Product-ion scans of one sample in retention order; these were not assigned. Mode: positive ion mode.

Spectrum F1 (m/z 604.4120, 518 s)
87.0477;0.27 | 89.0673;0.25 | 117.0967;1.00 | 133.0904;0.55 | 175.1382;0.57 | 177.1181;0.34 | 233.1820;0.34 | 313.1996;0.32 | 331.2112;0.32 | 389.2527;0.76 | 433.2613;0.26 | 437.2347;0.28 | 447.2920;0.85 | 495.2704;0.32 | 505.3342;0.57 | 563.3746;0.51 | 601.3923;0.31 | 601.4226;0.28

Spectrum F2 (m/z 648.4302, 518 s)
117.0959;0.11 | 157.1092;0.06 | 175.1358;0.13 | 176.1437;0.05 | 233.1786;0.09 | 313.2035;0.06 | 389.2556;0.08 | 447.2957;0.07 | 461.2737;0.06 | 519.3127;0.05 | 612.4166;0.33 | 612.9130;0.23 | 613.4180;0.11 | 645.0778;0.16 | 645.4124;0.11 | 645.4684;0.05 | 645.7452;0.10 | 648.4269;1.00

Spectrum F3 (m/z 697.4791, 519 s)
89.0650;0.24 | 115.0781;0.30 | 117.0592;0.41 | 117.0958;1.00 | 133.0909;0.33 | 157.1267;0.27 | 175.1376;0.66 | 233.1771;0.35 | 331.2126;0.37 | 389.2199;0.29 | 389.2554;0.45 | 447.2892;0.33 | 505.3003;0.27 | 563.3705;0.26 | 621.3849;0.30 | 670.4540;0.27 | 670.9614;0.25 | 679.4305;0.38

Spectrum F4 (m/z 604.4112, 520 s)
115.0799;0.30 | 117.0964;0.95 | 133.0919;0.43 | 175.1360;0.68 | 188.1075;0.34 | 313.1997;0.58 | 331.2128;0.58 | 389.2540;0.71 | 404.2406;0.29 | 433.2667;0.33 | 437.2395;0.54 | 447.2990;1.00 | 448.3036;0.29 | 462.2798;0.41 | 495.2762;0.36 | 505.3345;0.55 | 553.3180;0.57 | 563.3702;0.35

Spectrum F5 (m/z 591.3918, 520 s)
117.0957;0.15 | 157.1261;0.05 | 175.1369;0.10 | 313.2015;0.05 | 331.2148;0.07 | 371.2444;0.09 | 389.2522;0.15 | 393.2139;0.07 | 429.2892;0.04 | 447.2925;0.10 | 505.3228;0.06 | 506.3459;0.05 | 527.3314;0.05 | 563.3743;0.05 | 588.7056;0.04 | 589.0452;0.08 | 589.3749;0.06 | 591.3875;1.00

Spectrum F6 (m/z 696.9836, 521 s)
115.0784;0.22 | 117.0587;0.29 | 117.0961;1.00 | 175.1360;0.54 | 186.1267;0.20 | 233.1760;0.30 | 389.2118;0.24 | 389.2517;0.24 | 429.2805;0.23 | 447.2604;0.32 | 447.2939;0.38 | 505.3087;0.35 | 563.3397;0.21 | 563.3785;0.31 | 621.3902;0.27 | 670.4580;0.22 | 679.4312;0.34 | 693.4748;0.52

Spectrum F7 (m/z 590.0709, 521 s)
115.0786;0.30 | 117.0949;1.00 | 133.0904;0.58 | 175.1374;0.44 | 255.1589;0.39 | 313.2005;0.33 | 331.2115;0.38 | 371.2463;0.32 | 389.2545;0.87 | 390.2592;0.26 | 393.2097;0.47 | 447.2964;0.80 | 469.2863;0.40 | 505.3349;0.54 | 509.2932;0.36 | 563.3824;0.26 | 567.3413;0.48 | 587.5423;0.33

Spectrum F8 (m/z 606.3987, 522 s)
117.0968;0.15 | 175.1373;0.05 | 313.1991;0.10 | 331.2094;0.06 | 389.2578;0.07 | 404.2377;0.04 | 437.2336;0.04 | 447.2972;0.09 | 462.2782;0.05 | 495.2758;0.06 | 505.3336;0.11 | 520.3238;0.09 | 553.3222;0.05 | 563.3772;0.06 | 603.4070;0.07 | 604.3560;0.12 | 604.6890;0.05 | 606.3966;1.00

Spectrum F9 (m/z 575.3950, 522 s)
81.0359;0.27 | 117.0963;0.78 | 133.0928;0.52 | 157.1277;0.35 | 175.1385;0.51 | 313.1986;0.42 | 331.2138;0.55 | 349.1821;0.27 | 360.2113;0.28 | 363.1620;0.33 | 371.2385;0.45 | 389.2501;0.84 | 390.2583;0.40 | 407.2368;0.27 | 418.2541;0.32 | 447.2921;1.00 | 505.3396;0.54 | 573.4551;0.42

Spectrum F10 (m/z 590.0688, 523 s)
117.0954;0.45 | 133.0914;0.41 | 175.1387;0.77 | 233.1769;0.47 | 255.1572;0.32 | 313.2009;0.49 | 331.2110;0.33 | 382.2263;0.28 | 389.2504;0.91 | 393.2120;1.00 | 447.2914;0.71 | 448.2872;0.24 | 505.3349;0.32 | 506.3432;0.29 | 509.3166;0.26 | 527.3279;0.23 | 587.5491;0.30 | 588.3722;0.30

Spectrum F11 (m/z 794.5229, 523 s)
87.0488;0.04 | 103.0445;0.04 | 117.0958;0.07 | 157.1121;0.05 | 157.1235;0.05 | 175.1377;0.08 | 186.1277;0.04 | 233.1771;0.04 | 389.2549;0.06 | 447.2932;0.05 | 463.2548;0.03 | 505.3353;0.04 | 563.3807;0.03 | 579.3364;0.05 | 637.3818;0.04 | 695.4151;0.05 | 753.4628;0.04 | 794.5210;1.00

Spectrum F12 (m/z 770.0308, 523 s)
87.0495;0.24 | 99.0881;0.25 | 103.0447;0.29 | 115.0814;0.30 | 117.0965;1.00 | 157.1062;0.23 | 157.1267;0.24 | 175.1368;0.78 | 186.1273;0.24 | 233.1792;0.26 | 389.2552;0.43 | 419.2290;0.34 | 447.2959;0.31 | 505.3358;0.26 | 593.3588;0.25 | 651.3922;0.25 | 709.4401;0.29 | 767.4822;0.43

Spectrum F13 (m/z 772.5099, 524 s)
87.0495;0.05 | 99.0854;0.03 | 115.0793;0.03 | 117.0966;0.08 | 157.1266;0.05 | 175.1377;0.08 | 186.1278;0.05 | 233.1793;0.03 | 389.2542;0.03 | 419.2229;0.03 | 447.2964;0.04 | 505.3321;0.04 | 535.3072;0.03 | 593.3449;0.03 | 651.3989;0.03 | 709.4406;0.03 | 767.4736;0.04 | 772.5070;1.00

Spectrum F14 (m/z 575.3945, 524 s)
87.0496;0.61 | 117.0961;0.82 | 133.0903;0.48 | 175.1381;0.60 | 177.1158;0.37 | 233.1785;0.57 | 331.2133;0.79 | 349.1848;0.42 | 389.2536;0.82 | 390.2585;0.42 | 407.2249;0.55 | 447.2898;1.00 | 505.3326;0.69 | 512.3044;0.37 | 523.3096;0.56 | 563.3737;0.43 | 573.4211;0.46 | 573.6988;0.47

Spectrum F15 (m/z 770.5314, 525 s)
99.0853;0.33 | 103.0449;0.25 | 115.0808;0.30 | 117.0959;1.00 | 157.1254;0.44 | 175.1372;0.64 | 186.1289;0.34 | 215.1497;0.24 | 233.1781;0.39 | 389.2520;0.39 | 447.2953;0.40 | 477.2743;0.27 | 505.3325;0.26 | 535.3035;0.25 | 563.3776;0.30 | 593.3595;0.25 | 709.4330;0.25 | 767.4868;0.33

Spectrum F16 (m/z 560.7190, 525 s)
117.0947;0.67 | 144.0813;0.45 | 175.1356;0.55 | 233.1759;0.35 | 255.1637;0.43 | 313.2020;0.90 | 331.2153;0.59 | 363.1993;0.52 | 389.2475;0.98 | 396.2403;0.71 | 421.2404;0.63 | 445.2828;0.40 | 447.2944;1.00 | 505.3346;0.80 | 559.1401;0.53

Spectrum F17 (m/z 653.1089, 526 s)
115.0808;0.34 | 117.0956;1.00 | 133.0901;0.77 | 144.0816;0.41 | 157.1286;0.57 | 175.1366;0.68 | 331.2118;0.32 | 349.1875;0.32 | 371.2413;0.26 | 389.2501;0.61 | 447.2932;0.37 | 448.2536;0.26 | 505.3344;0.46 | 506.3338;0.27 | 583.3359;0.33 | 621.4220;0.43 | 641.3861;0.29 | 650.4180;0.26

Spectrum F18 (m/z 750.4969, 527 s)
117.0963;0.07 | 157.1272;0.04 | 175.1376;0.07 | 186.1283;0.03 | 233.1799;0.03 | 375.2043;0.03 | 389.2565;0.05 | 433.2426;0.04 | 447.2928;0.04 | 505.3339;0.03 | 665.4080;0.05 | 723.4514;0.04 | 747.4854;0.16 | 747.8214;0.17 | 748.1553;0.13 | 748.4891;0.08 | 748.8205;0.03 | 750.4950;1.00

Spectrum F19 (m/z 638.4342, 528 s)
89.0657;0.36 | 99.0852;0.38 | 117.0957;0.92 | 133.0910;0.53 | 175.1370;1.00 | 177.1168;0.44 | 313.1991;0.35 | 331.2091;0.33 | 389.2541;0.57 | 447.2902;0.74 | 455.2749;0.31 | 481.2727;0.33 | 505.3347;0.50 | 513.3115;0.33 | 539.3002;0.38 | 563.3798;0.35 | 597.3422;0.31 | 621.4176;0.38

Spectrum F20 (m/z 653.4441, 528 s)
89.0656;0.47 | 99.0848;0.47 | 117.0962;1.00 | 133.0899;0.49 | 157.1254;0.41 | 166.0964;0.36 | 175.1380;0.95 | 177.1153;0.39 | 233.1786;0.48 | 389.2489;0.65 | 447.2957;0.76 | 477.2749;0.36 | 505.3397;0.85 | 506.3378;0.39 | 563.3839;0.42 | 564.3575;0.37 | 641.3686;0.74 | 650.0974;0.37

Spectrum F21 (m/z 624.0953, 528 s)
115.0813;0.11 | 117.0963;0.51 | 133.0896;0.29 | 144.0810;0.14 | 157.1250;0.16 | 175.1384;0.29 | 233.1823;0.14 | 389.2518;0.30 | 433.2617;0.25 | 437.2388;0.21 | 447.2972;0.19 | 505.3338;0.23 | 540.0024;0.11 | 549.3555;0.16 | 563.3755;0.16 | 611.3664;0.21 | 621.4188;0.23 | 622.0308;1.00

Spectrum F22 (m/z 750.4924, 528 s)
115.0808;0.03 | 117.0965;0.06 | 157.1062;0.04 | 175.1368;0.06 | 233.1765;0.04 | 313.2002;0.03 | 389.2529;0.03 | 433.2386;0.04 | 447.2930;0.07 | 491.2854;0.04 | 549.3257;0.03 | 607.3663;0.03 | 723.4518;0.04 | 747.4897;0.14 | 747.8225;0.12 | 748.1549;0.12 | 748.4914;0.07 | 750.4951;1.00

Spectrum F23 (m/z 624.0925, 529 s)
99.0861;0.12 | 117.0963;0.38 | 133.0900;0.15 | 157.1276;0.11 | 175.1375;0.29 | 233.1811;0.11 | 313.1986;0.22 | 331.2076;0.16 | 389.2491;0.29 | 437.2288;0.12 | 447.2933;0.25 | 491.3146;0.14 | 505.3386;0.22 | 540.0096;0.12 | 563.3792;0.15 | 611.3604;0.16 | 621.4125;0.13 | 622.0276;1.00

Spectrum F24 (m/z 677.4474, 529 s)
115.0810;0.07 | 117.0954;0.24 | 133.0902;0.08 | 147.0725;0.05 | 157.1064;0.05 | 157.1258;0.06 | 175.1366;0.06 | 447.2923;0.11 | 505.3341;0.08 | 519.3133;0.08 | 563.3727;0.06 | 641.4369;0.39 | 641.9406;0.27 | 642.4315;0.10 | 654.7572;0.07 | 674.1115;0.05 | 674.4511;0.07 | 677.4478;1.00

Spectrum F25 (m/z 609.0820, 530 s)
87.0491;0.33 | 89.0655;0.49 | 115.0806;0.40 | 117.0960;1.00 | 133.0890;0.65 | 157.1275;0.32 | 175.1363;0.37 | 313.2025;0.46 | 371.2391;0.32 | 389.2510;0.74 | 393.2106;0.50 | 440.2699;0.40 | 447.2956;0.75 | 505.3385;0.58 | 563.3768;0.57 | 567.3385;0.36 | 606.0541;0.33 | 606.4022;0.33

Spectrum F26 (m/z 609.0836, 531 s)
89.0666;0.39 | 99.0853;0.49 | 115.0807;0.41 | 117.0959;1.00 | 133.0923;0.68 | 175.1385;0.80 | 177.1144;0.48 | 313.2041;0.40 | 331.2108;0.55 | 371.2335;0.36 | 389.2505;0.75 | 393.2169;0.64 | 447.2917;0.86 | 448.2993;0.33 | 505.3399;0.98 | 509.2951;0.36 | 563.3770;0.40 | 607.4030;0.41

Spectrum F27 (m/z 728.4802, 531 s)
87.0496;0.03 | 117.0960;0.10 | 157.1103;0.03 | 175.1373;0.06 | 186.1286;0.04 | 233.1789;0.05 | 313.2018;0.03 | 389.2161;0.02 | 389.2519;0.04 | 447.2606;0.03 | 447.2928;0.05 | 505.2988;0.02 | 505.3369;0.04 | 563.3465;0.03 | 679.4308;0.03 | 703.7933;0.04 | 704.1253;0.03 | 728.4824;1.00

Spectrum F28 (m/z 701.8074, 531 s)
87.0504;0.21 | 99.0870;0.21 | 108.0920;0.24 | 115.0791;0.38 | 117.0955;0.57 | 133.0904;0.54 | 144.0824;0.24 | 157.1257;0.23 | 175.1359;0.50 | 177.1145;0.37 | 233.1791;0.19 | 371.2423;0.24 | 651.4348;0.23 | 653.4045;0.21 | 670.4474;0.19 | 695.4558;0.23 | 699.4667;0.97 | 699.9736;1.00

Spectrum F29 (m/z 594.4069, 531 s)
89.0658;0.38 | 115.0797;0.34 | 117.0965;1.00 | 133.0900;0.39 | 175.1382;0.46 | 177.1171;0.34 | 233.1811;0.32 | 313.2074;0.46 | 331.2107;0.34 | 349.1894;0.29 | 389.2534;0.77 | 447.2628;0.28 | 447.2933;0.57 | 476.2954;0.29 | 505.3295;0.44 | 563.3743;0.48 | 591.3826;0.45 | 592.3843;0.28

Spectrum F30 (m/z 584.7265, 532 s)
99.0852;0.16 | 115.0809;0.14 | 117.0965;0.20 | 175.1338;0.15 | 233.1769;0.12 | 299.1439;0.98 | 300.1473;0.17 | 313.2021;0.15 | 319.1405;0.09 | 331.2115;0.12 | 371.2400;0.11 | 389.2520;0.28 | 505.3338;0.18 | 581.3823;0.62 | 581.7185;0.99 | 582.0529;0.50 | 582.3715;1.00 | 582.8680;0.41

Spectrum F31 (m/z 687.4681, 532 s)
89.0652;0.77 | 99.0849;0.58 | 115.0811;0.52 | 117.0963;1.00 | 133.0898;0.79 | 144.0816;0.32 | 166.0926;0.53 | 175.1370;0.87 | 177.1155;0.76 | 233.1784;0.42 | 419.2615;0.37 | 440.2735;0.30 | 447.2913;0.32 | 621.4098;0.29 | 629.7590;0.44 | 630.0900;0.40 | 684.1087;0.28 | 684.4493;0.41

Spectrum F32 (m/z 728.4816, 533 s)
99.0861;0.03 | 115.0820;0.03 | 117.0600;0.03 | 117.0960;0.12 | 157.1087;0.04 | 157.1266;0.04 | 175.1377;0.09 | 215.1489;0.03 | 233.1783;0.03 | 331.2140;0.04 | 389.2554;0.05 | 447.2592;0.03 | 447.2963;0.05 | 505.3364;0.05 | 506.3394;0.03 | 621.4146;0.03 | 703.4598;0.04 | 728.4814;1.00

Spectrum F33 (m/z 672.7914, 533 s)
87.0496;0.05 | 89.0655;0.09 | 99.0857;0.07 | 115.0805;0.08 | 117.0966;0.14 | 133.0892;0.09 | 157.1277;0.05 | 175.1369;0.07 | 177.1164;0.06 | 477.3067;0.05 | 493.3012;0.06 | 505.3371;0.05 | 614.7487;0.06 | 669.4538;0.24 | 669.7762;0.07 | 669.9512;0.12 | 670.4569;1.00 | 670.9608;0.72

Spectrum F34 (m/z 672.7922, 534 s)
87.0507;0.10 | 99.0844;0.06 | 115.0803;0.11 | 117.0956;0.12 | 133.0911;0.13 | 157.1256;0.09 | 175.1366;0.12 | 177.1169;0.08 | 389.2555;0.05 | 493.3049;0.06 | 579.3797;0.06 | 615.0833;0.07 | 667.4252;0.07 | 669.4452;0.24 | 669.9498;0.20 | 670.4590;1.00 | 670.7028;0.05 | 670.9577;0.76

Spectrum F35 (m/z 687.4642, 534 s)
89.0657;0.32 | 99.0853;0.27 | 117.0952;1.00 | 133.0899;0.97 | 175.1379;0.41 | 177.1161;0.32 | 233.1787;0.27 | 389.2476;0.35 | 433.2757;0.23 | 447.2939;0.55 | 505.3328;0.36 | 563.3708;0.34 | 629.4192;0.33 | 629.7569;0.39 | 630.0965;0.42 | 679.7463;0.23 | 684.4400;0.37 | 685.4644;0.38

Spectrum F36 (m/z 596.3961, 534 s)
117.0958;0.09 | 133.0895;0.04 | 175.1351;0.05 | 233.1767;0.05 | 313.2016;0.05 | 331.2060;0.05 | 349.1884;0.07 | 360.2159;0.06 | 371.2427;0.04 | 389.2516;0.12 | 447.2872;0.13 | 448.3030;0.04 | 465.2656;0.06 | 476.3001;0.04 | 505.3325;0.11 | 563.3738;0.07 | 581.3494;0.06 | 596.3942;1.00

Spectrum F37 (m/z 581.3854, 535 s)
87.0489;0.06 | 89.0647;0.05 | 117.0956;0.11 | 175.1387;0.07 | 233.1783;0.04 | 299.1437;0.48 | 305.1617;0.05 | 313.1985;0.07 | 331.2139;0.06 | 363.2018;0.05 | 389.2531;0.07 | 390.2567;0.05 | 447.2977;0.11 | 479.2835;0.05 | 505.3333;0.09 | 537.3195;0.04 | 563.3815;0.05 | 581.3835;1.00

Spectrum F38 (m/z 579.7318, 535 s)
117.0967;0.64 | 133.0878;0.27 | 175.1386;0.31 | 233.1781;0.38 | 299.1422;0.54 | 313.2058;0.33 | 331.2109;0.25 | 363.2007;0.39 | 371.2444;0.39 | 389.2560;0.83 | 390.2516;0.29 | 396.2455;0.33 | 425.2680;0.27 | 447.2929;1.00 | 505.3369;0.68 | 506.3456;0.42 | 537.3329;0.39 | 561.3645;0.30

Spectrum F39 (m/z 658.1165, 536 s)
87.0495;0.40 | 89.0657;0.41 | 99.0855;0.52 | 115.0814;0.30 | 117.0957;1.00 | 133.0911;0.68 | 173.1041;0.24 | 175.1362;0.65 | 177.1170;0.49 | 233.1786;0.41 | 305.1554;0.23 | 389.2531;0.26 | 447.2919;0.53 | 537.3267;0.28 | 563.3771;0.28 | 621.4196;0.24 | 639.3903;0.26 | 655.4331;0.30

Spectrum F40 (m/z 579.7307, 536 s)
117.0959;0.80 | 175.1371;0.60 | 299.1440;0.53 | 305.1591;0.34 | 313.1962;0.25 | 331.2103;0.37 | 389.2528;1.00 | 390.2559;0.30 | 421.2423;0.24 | 447.2561;0.26 | 447.2957;0.75 | 454.2813;0.27 | 483.3158;0.31 | 505.3379;0.52 | 506.3478;0.26 | 563.3786;0.40 | 576.7095;0.23 | 577.0362;0.39

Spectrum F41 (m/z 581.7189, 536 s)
89.0661;0.05 | 117.0968;0.07 | 175.1367;0.07 | 233.1771;0.06 | 299.1418;1.00 | 300.1441;0.11 | 305.1596;0.04 | 313.2025;0.06 | 331.2129;0.04 | 363.1983;0.06 | 367.2278;0.04 | 371.2465;0.05 | 389.2546;0.12 | 447.2918;0.14 | 505.3367;0.11 | 537.3260;0.05 | 563.3839;0.07 | 581.7176;0.82

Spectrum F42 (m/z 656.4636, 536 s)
89.0662;0.29 | 99.0872;0.32 | 108.0914;0.41 | 115.0799;0.34 | 117.0964;0.78 | 133.0915;0.61 | 157.1265;0.43 | 175.1371;1.00 | 177.1172;0.41 | 389.2451;0.29 | 447.2932;0.54 | 505.3384;0.49 | 579.3715;0.31 | 621.4127;0.36 | 653.4016;0.39 | 654.0792;0.48 | 654.4232;0.30 | 654.7579;0.54

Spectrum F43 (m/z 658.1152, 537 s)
89.0648;0.32 | 99.0858;0.49 | 115.0817;0.42 | 117.0965;1.00 | 133.0910;0.50 | 157.1279;0.42 | 166.0957;0.33 | 175.1376;0.91 | 177.1183;0.49 | 233.1811;0.35 | 331.2068;0.34 | 389.2565;0.61 | 447.2921;0.50 | 505.3373;0.35 | 549.3661;0.29 | 563.3795;0.30 | 621.4186;0.46 | 655.4313;0.37

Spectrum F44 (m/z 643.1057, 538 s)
87.0502;0.53 | 89.0650;0.56 | 99.0859;0.55 | 115.0783;0.43 | 117.0963;1.00 | 133.0907;0.45 | 144.0813;0.41 | 175.1362;0.97 | 177.1173;0.50 | 233.1746;0.33 | 389.2522;0.55 | 419.2548;0.40 | 447.2918;0.89 | 505.3367;0.53 | 565.3633;0.32 | 640.4149;0.39 | 640.7529;0.34 | 641.4391;0.35

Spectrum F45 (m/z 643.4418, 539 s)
87.0482;0.36 | 89.0655;0.31 | 115.0822;0.32 | 117.0952;1.00 | 133.0905;0.60 | 157.1266;0.35 | 166.0955;0.37 | 175.1375;0.82 | 177.1161;0.43 | 233.1780;0.37 | 389.2508;0.39 | 437.2363;0.36 | 447.2965;0.56 | 505.3363;0.37 | 563.3774;0.27 | 611.3607;0.39 | 640.4195;0.39 | 641.4380;0.27

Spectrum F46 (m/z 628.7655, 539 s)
87.0495;0.25 | 89.0645;0.38 | 99.0863;0.32 | 115.0809;0.37 | 117.0958;1.00 | 133.0924;0.42 | 175.1374;0.54 | 177.1156;0.28 | 313.2002;0.26 | 389.2552;0.36 | 393.2127;0.29 | 447.2879;0.53 | 505.3298;0.32 | 609.3846;0.25 | 621.4255;0.25 | 625.4000;0.33 | 625.7446;0.37 | 626.4012;0.34

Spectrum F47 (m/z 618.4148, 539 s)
87.0496;0.11 | 117.0965;0.27 | 133.0910;0.12 | 175.1361;0.14 | 233.1782;0.15 | 313.2038;0.10 | 331.2142;0.08 | 389.2525;0.16 | 421.2059;0.09 | 425.2456;0.07 | 447.2967;0.16 | 454.2705;0.10 | 505.3323;0.16 | 563.3768;0.10 | 615.4051;0.96 | 615.7403;1.00 | 616.0742;0.70 | 616.4095;0.27

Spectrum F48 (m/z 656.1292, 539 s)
117.0953;0.67 | 133.0903;0.55 | 157.1261;0.37 | 166.0946;0.28 | 175.1360;0.41 | 177.1180;0.36 | 389.2529;0.56 | 447.2956;0.77 | 481.2586;0.31 | 505.3360;0.59 | 539.3015;0.32 | 563.3749;0.42 | 597.3483;0.34 | 621.4160;0.34 | 630.4130;0.46 | 653.3980;0.31 | 654.0932;0.78 | 654.4199;1.00

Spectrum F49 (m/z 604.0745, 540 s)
87.0489;0.25 | 89.0657;0.32 | 115.0809;0.33 | 117.0957;0.78 | 175.1370;0.69 | 313.2039;0.28 | 331.2082;0.28 | 371.2451;0.32 | 377.1793;0.42 | 389.2497;0.44 | 435.2228;0.48 | 447.2955;0.63 | 505.3344;0.51 | 563.3727;0.33 | 600.7289;1.00 | 601.0681;0.76 | 601.3953;0.78 | 601.7351;0.32

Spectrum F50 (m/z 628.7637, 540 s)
89.0656;0.30 | 99.0860;0.58 | 115.0799;0.32 | 117.0957;1.00 | 133.0916;0.36 | 144.0801;0.28 | 157.1247;0.38 | 175.1371;0.72 | 177.1174;0.30 | 233.1758;0.40 | 389.2515;0.46 | 393.2122;0.45 | 447.2950;0.84 | 505.3352;0.54 | 563.3775;0.44 | 621.4079;0.35 | 625.3879;0.49 | 625.7387;0.34

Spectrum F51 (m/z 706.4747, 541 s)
89.0650;0.12 | 99.0853;0.12 | 117.0962;0.36 | 133.0904;0.35 | 157.1284;0.09 | 175.1378;0.14 | 177.1165;0.11 | 233.1784;0.08 | 305.1610;0.11 | 349.1878;0.11 | 435.2570;0.09 | 447.2934;0.10 | 670.4611;0.23 | 670.9593;0.14 | 671.4598;0.09 | 703.4517;0.14 | 703.7899;0.11 | 706.4701;1.00

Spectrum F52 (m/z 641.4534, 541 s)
115.0809;0.33 | 117.0959;0.88 | 133.0905;0.46 | 157.1264;0.42 | 175.1380;0.37 | 177.1157;0.50 | 233.1815;0.30 | 313.2029;0.36 | 389.2484;0.52 | 437.2378;0.35 | 447.2968;0.83 | 505.3342;0.65 | 549.3466;0.30 | 563.3785;0.63 | 621.4144;0.50 | 638.3846;0.36 | 639.4139;1.00 | 639.7467;0.63

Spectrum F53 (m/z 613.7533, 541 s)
89.0651;0.25 | 99.0858;0.16 | 115.0799;0.32 | 117.0956;0.53 | 133.0902;0.36 | 175.1365;0.23 | 233.1778;0.21 | 363.1659;0.20 | 389.2531;0.20 | 405.2495;0.18 | 433.2766;0.19 | 447.2905;0.48 | 505.3329;0.30 | 563.3719;0.29 | 610.7308;0.29 | 611.0619;0.34 | 611.3880;1.00 | 611.8915;0.92

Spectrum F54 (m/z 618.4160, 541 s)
99.0862;0.04 | 117.0964;0.12 | 133.0922;0.07 | 175.1376;0.10 | 177.1153;0.04 | 233.1807;0.04 | 255.1585;0.03 | 331.2125;0.03 | 389.2523;0.08 | 447.2922;0.09 | 505.3367;0.04 | 563.3770;0.04 | 615.0519;0.04 | 615.4067;1.00 | 615.7401;0.97 | 616.0735;0.58 | 616.4056;0.28 | 616.7455;0.07

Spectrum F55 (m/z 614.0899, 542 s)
89.0654;0.21 | 99.0864;0.20 | 117.0955;0.66 | 133.0901;0.43 | 175.1364;0.45 | 186.1279;0.20 | 233.1803;0.19 | 313.2002;0.27 | 349.1860;0.21 | 355.0703;0.38 | 371.2462;0.22 | 389.2518;0.52 | 447.2966;0.48 | 465.2681;0.28 | 505.3337;0.35 | 611.3889;1.00 | 611.8904;0.69 | 612.3945;0.29

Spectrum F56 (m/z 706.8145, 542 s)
87.0495;0.23 | 89.0661;0.33 | 99.0847;0.59 | 117.0968;1.00 | 133.0910;0.76 | 157.1262;0.49 | 166.0941;0.24 | 175.1358;0.94 | 177.1171;0.50 | 233.1771;0.48 | 389.2384;0.31 | 391.2357;0.30 | 505.3306;0.32 | 527.3320;0.30 | 609.3888;0.34 | 649.1063;0.29 | 670.4620;0.32 | 681.4492;0.25

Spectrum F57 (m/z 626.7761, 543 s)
115.0792;0.11 | 117.0963;0.15 | 175.1382;0.13 | 223.0674;0.38 | 225.0464;0.21 | 267.0015;0.13 | 281.0541;0.16 | 285.0130;0.24 | 299.0651;0.45 | 355.0723;1.00 | 356.0747;0.22 | 357.0704;0.15 | 359.0303;0.18 | 371.1028;0.13 | 389.2535;0.18 | 447.2930;0.15 | 563.3752;0.12 | 624.7354;0.12

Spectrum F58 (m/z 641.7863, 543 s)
117.0961;0.29 | 133.0921;0.13 | 175.1372;0.18 | 313.2080;0.11 | 331.2079;0.12 | 371.2423;0.10 | 389.2547;0.22 | 437.2331;0.11 | 447.2920;0.30 | 505.3388;0.17 | 549.3515;0.10 | 563.3772;0.18 | 611.3627;0.14 | 621.4213;0.11 | 638.3801;0.18 | 639.4102;1.00 | 639.7488;0.93 | 640.0842;0.61

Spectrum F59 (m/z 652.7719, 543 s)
87.0503;0.51 | 115.0822;0.46 | 117.0950;1.00 | 133.0903;0.61 | 157.1268;0.42 | 175.1390;0.70 | 233.1777;0.38 | 389.2505;0.43 | 449.2380;0.34 | 505.3319;0.38 | 563.3782;0.37 | 621.4090;0.40 | 630.0793;0.43 | 630.4130;0.58 | 630.7556;0.34 | 649.4224;0.58 | 650.0803;0.32 | 650.4067;0.40

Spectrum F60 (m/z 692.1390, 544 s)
87.0507;0.35 | 89.0649;0.32 | 99.0858;0.35 | 115.0794;0.39 | 117.0952;1.00 | 133.0906;0.79 | 144.0821;0.31 | 157.1269;0.37 | 175.1374;0.93 | 177.1148;0.58 | 233.1800;0.36 | 389.2527;0.36 | 447.2916;0.51 | 505.3349;0.35 | 623.3998;0.34 | 681.4412;0.35 | 688.7789;0.31 | 689.1168;0.39

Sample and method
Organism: Mus musculus
Instrument: impact
Sample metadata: health: healthy; method: LC-MS C18 positive ESI, maXis Impact; treatment: uninfected control; infection phase: pre; time: day 0 post-infection; material: feces; latitude and longitude as deposited: 32.84 N, 117.26 W; extract: 50% methanol
